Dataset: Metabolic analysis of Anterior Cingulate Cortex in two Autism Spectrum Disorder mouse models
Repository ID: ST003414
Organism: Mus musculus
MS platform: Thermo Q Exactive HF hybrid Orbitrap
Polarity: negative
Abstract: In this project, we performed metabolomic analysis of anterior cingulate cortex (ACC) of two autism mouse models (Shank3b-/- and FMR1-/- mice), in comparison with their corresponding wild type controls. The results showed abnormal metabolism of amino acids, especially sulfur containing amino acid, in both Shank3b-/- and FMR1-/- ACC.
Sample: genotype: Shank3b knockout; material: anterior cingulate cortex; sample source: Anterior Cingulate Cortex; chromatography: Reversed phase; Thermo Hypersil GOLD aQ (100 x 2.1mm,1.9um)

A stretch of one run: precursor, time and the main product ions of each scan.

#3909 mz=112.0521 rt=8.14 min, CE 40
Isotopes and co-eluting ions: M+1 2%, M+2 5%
112.052 (999)
97.096 (21)
64.772 (21)
61.087 (17)
50.665 (18)

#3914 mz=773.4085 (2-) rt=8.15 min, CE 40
720.865 (999)
720.371 (925)
549.520 (545)
256.232 (585)
110.267 (545)

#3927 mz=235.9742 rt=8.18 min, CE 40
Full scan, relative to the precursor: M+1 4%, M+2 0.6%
235.974 (48)
191.985 (86)
59.014 (999)

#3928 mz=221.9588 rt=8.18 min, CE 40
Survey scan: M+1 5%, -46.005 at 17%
177.969 (521)
120.067 (235)
59.014 (999)

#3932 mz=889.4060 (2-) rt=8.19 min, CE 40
889.403 (999)
880.896 (778)
880.394 (608)
638.204 (229)
486.323 (261)
355.201 (256)
201.681 (188)
182.709 (227)
156.068 (175)
147.592 (185)

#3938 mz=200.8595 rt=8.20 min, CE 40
200.860 (682)
99.926 (999)
59.014 (253)

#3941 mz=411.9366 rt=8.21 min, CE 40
345.809 (295)
302.289 (442)
243.010 (310)
235.974 (427)
210.024 (267)
59.014 (999)

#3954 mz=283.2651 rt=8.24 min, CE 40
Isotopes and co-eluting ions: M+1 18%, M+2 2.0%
283.340 (10)
283.265 (999)
283.170 (9)

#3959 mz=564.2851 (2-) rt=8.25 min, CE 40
1048.634 (422)
656.110 (350)
564.280 (532)
555.288 (500)
243.108 (666)
241.120 (578)
209.091 (393)
165.138 (391)
130.088 (726)
128.036 (999)
116.420 (302)
98.413 (350)
87.527 (311)

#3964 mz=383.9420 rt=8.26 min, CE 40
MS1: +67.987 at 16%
235.974 (577)
115.085 (169)
59.014 (999)
56.968 (191)

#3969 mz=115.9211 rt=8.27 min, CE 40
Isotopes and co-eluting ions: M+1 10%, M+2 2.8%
115.921 (999)
99.926 (422)

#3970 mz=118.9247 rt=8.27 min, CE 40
118.925 (999)
101.924 (72)
99.926 (24)
80.963 (10)
53.984 (10)

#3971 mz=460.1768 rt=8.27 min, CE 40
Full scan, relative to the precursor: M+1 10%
445.034 (767)
405.358 (736)
306.077 (999)
223.179 (690)
90.027 (704)
85.113 (714)
50.035 (822)

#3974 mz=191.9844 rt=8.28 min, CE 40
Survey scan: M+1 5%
107.927 (66)
59.014 (999)

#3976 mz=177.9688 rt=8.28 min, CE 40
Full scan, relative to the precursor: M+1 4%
90.924 (42)
59.014 (999)

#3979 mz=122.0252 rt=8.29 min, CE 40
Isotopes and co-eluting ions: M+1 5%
122.025 (931)
102.978 (97)
94.030 (999)
66.035 (429)

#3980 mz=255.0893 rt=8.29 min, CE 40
255.090 (999)
78.869 (121)

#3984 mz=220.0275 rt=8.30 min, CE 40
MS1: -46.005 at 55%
220.028 (999)
163.450 (92)
162.139 (96)
143.926 (111)
118.335 (106)
96.657 (107)
75.150 (89)
58.361 (98)

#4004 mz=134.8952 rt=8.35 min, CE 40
134.895 (999)
129.901 (8)
101.136 (8)
99.926 (60)

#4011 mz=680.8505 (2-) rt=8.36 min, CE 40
627.813 (999)
321.853 (547)
149.117 (535)
130.519 (468)

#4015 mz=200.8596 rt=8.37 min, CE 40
200.860 (673)
99.926 (999)
59.014 (205)

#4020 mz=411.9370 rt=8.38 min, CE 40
235.975 (692)
161.177 (299)
121.107 (331)
75.001 (300)
59.014 (999)

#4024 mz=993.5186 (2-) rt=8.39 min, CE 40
1403.760 (375)
993.517 (999)
971.507 (629)
306.951 (311)
287.274 (289)
178.531 (308)

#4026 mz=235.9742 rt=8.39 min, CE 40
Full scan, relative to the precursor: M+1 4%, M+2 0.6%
235.974 (46)
191.985 (73)
59.014 (999)

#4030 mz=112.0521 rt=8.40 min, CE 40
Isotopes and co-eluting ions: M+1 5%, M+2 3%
112.052 (999)
84.511 (23)
84.076 (23)
59.886 (23)

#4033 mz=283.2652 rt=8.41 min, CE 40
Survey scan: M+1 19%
283.265 (999)
70.816 (11)

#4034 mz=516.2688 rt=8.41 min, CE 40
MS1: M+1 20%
437.206 (999)
324.415 (716)
231.549 (860)
179.607 (654)
136.506 (651)
134.320 (609)
130.087 (924)
83.249 (710)
67.913 (594)
67.411 (548)
61.243 (566)
59.539 (571)

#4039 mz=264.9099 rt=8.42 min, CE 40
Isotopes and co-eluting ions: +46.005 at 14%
264.911 (815)
212.956 (210)
192.000 (220)
142.926 (999)
133.010 (699)

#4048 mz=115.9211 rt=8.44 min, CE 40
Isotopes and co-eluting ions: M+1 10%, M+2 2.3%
115.921 (999)
99.926 (418)

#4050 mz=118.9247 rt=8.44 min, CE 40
118.925 (999)
101.931 (15)
101.924 (82)
99.926 (18)
50.961 (11)

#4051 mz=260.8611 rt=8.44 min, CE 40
260.861 (569)
217.037 (218)
191.931 (201)
142.925 (595)
131.014 (393)
130.018 (999)
129.021 (255)
87.051 (165)

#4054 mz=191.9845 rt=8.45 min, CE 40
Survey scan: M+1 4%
107.927 (56)
59.014 (999)

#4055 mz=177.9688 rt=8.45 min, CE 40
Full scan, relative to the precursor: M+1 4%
59.014 (999)

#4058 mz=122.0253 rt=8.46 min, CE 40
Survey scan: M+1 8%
122.025 (999)
94.030 (993)
66.035 (426)
59.002 (90)

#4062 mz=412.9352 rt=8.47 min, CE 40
315.436 (487)
250.495 (470)
222.721 (547)
196.399 (484)
195.722 (541)
124.962 (502)
108.503 (517)
106.316 (477)
66.611 (480)
64.530 (456)
63.106 (536)
59.014 (999)

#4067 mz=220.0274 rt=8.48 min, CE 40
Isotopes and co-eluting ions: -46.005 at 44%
220.027 (999)
175.954 (97)
143.925 (111)
72.079 (79)

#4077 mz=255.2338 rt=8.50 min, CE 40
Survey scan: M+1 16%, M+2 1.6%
255.317 (8)
255.234 (999)
255.170 (14)

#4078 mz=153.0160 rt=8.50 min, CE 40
153.016 (239)
133.010 (999)
125.314 (71)
124.760 (60)
118.502 (61)
97.101 (78)
73.528 (63)

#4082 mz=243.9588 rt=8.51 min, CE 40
243.959 (536)
142.925 (999)
141.929 (382)
133.966 (113)

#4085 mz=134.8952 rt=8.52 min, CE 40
134.895 (999)
100.926 (7)
99.926 (54)
93.035 (7)

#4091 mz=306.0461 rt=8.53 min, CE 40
162.697 (999)
152.350 (984)
96.082 (819)
82.354 (828)
69.603 (880)
58.726 (841)

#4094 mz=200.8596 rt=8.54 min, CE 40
200.860 (677)
99.926 (999)
59.014 (203)

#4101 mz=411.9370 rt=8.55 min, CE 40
369.663 (306)
302.295 (486)
235.974 (564)
186.929 (267)
166.033 (257)
111.932 (239)
100.064 (268)
92.908 (228)
78.034 (222)
59.014 (999)
57.984 (231)

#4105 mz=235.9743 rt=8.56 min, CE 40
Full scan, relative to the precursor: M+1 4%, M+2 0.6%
235.974 (49)
191.985 (81)
59.014 (999)

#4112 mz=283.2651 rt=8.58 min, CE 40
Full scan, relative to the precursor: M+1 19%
283.265 (999)
283.191 (7)

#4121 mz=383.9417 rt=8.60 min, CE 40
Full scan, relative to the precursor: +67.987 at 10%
235.975 (801)
232.353 (233)
216.328 (220)
126.223 (229)
91.519 (216)
82.280 (195)
64.561 (238)
59.014 (999)
57.437 (233)
51.844 (212)

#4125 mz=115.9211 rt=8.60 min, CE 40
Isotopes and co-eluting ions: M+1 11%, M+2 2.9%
115.921 (999)
99.926 (417)

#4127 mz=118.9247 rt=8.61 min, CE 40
118.925 (999)
102.930 (14)
101.931 (16)
101.924 (73)
99.926 (27)

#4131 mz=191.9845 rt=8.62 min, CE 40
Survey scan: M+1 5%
107.927 (60)
59.014 (999)

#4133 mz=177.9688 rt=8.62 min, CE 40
90.924 (48)
59.014 (999)

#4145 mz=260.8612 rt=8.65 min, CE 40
260.863 (286)
242.851 (444)
224.947 (184)
217.036 (307)
142.925 (561)
134.868 (161)
131.014 (365)
130.017 (999)
129.022 (256)
58.890 (146)

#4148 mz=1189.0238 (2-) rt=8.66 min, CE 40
1189.016 (999)
1181.014 (429)
1180.014 (319)
240.199 (269)
189.857 (289)

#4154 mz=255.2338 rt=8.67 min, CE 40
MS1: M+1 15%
255.234 (999)
63.808 (11)

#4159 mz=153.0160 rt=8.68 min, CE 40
153.016 (141)
133.010 (999)
123.500 (65)
107.191 (65)
86.349 (63)
69.368 (68)

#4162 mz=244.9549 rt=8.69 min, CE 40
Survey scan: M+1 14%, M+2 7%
244.955 (437)
172.676 (65)
142.925 (999)
95.310 (67)
94.757 (76)
94.402 (65)
87.024 (74)
83.520 (64)
60.409 (92)
52.171 (71)

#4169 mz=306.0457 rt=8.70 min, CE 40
211.926 (802)
149.117 (999)
83.103 (783)
80.966 (766)
57.947 (800)

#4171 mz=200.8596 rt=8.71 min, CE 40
200.860 (683)
99.926 (999)
59.014 (184)

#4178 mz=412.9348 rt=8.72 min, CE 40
234.979 (953)
135.042 (784)
128.903 (872)
101.138 (813)
59.014 (999)
57.901 (768)

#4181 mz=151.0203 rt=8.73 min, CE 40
136.017 (446)
132.014 (341)
131.014 (999)
118.901 (251)

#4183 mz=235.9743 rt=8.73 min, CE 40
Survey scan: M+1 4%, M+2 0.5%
235.974 (52)
191.984 (85)
59.014 (999)

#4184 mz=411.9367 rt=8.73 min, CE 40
311.307 (358)
235.975 (794)
143.144 (352)
122.958 (375)
59.014 (999)

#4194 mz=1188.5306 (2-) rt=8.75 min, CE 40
1900.120 (254)
1485.067 (268)
1188.542 (999)
1180.515 (424)
1180.017 (538)
1143.489 (226)
547.231 (221)
363.685 (195)
249.083 (270)

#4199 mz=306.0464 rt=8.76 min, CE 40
149.131 (998)
132.903 (972)
129.909 (805)
121.251 (900)
108.437 (999)
81.236 (777)
57.155 (923)
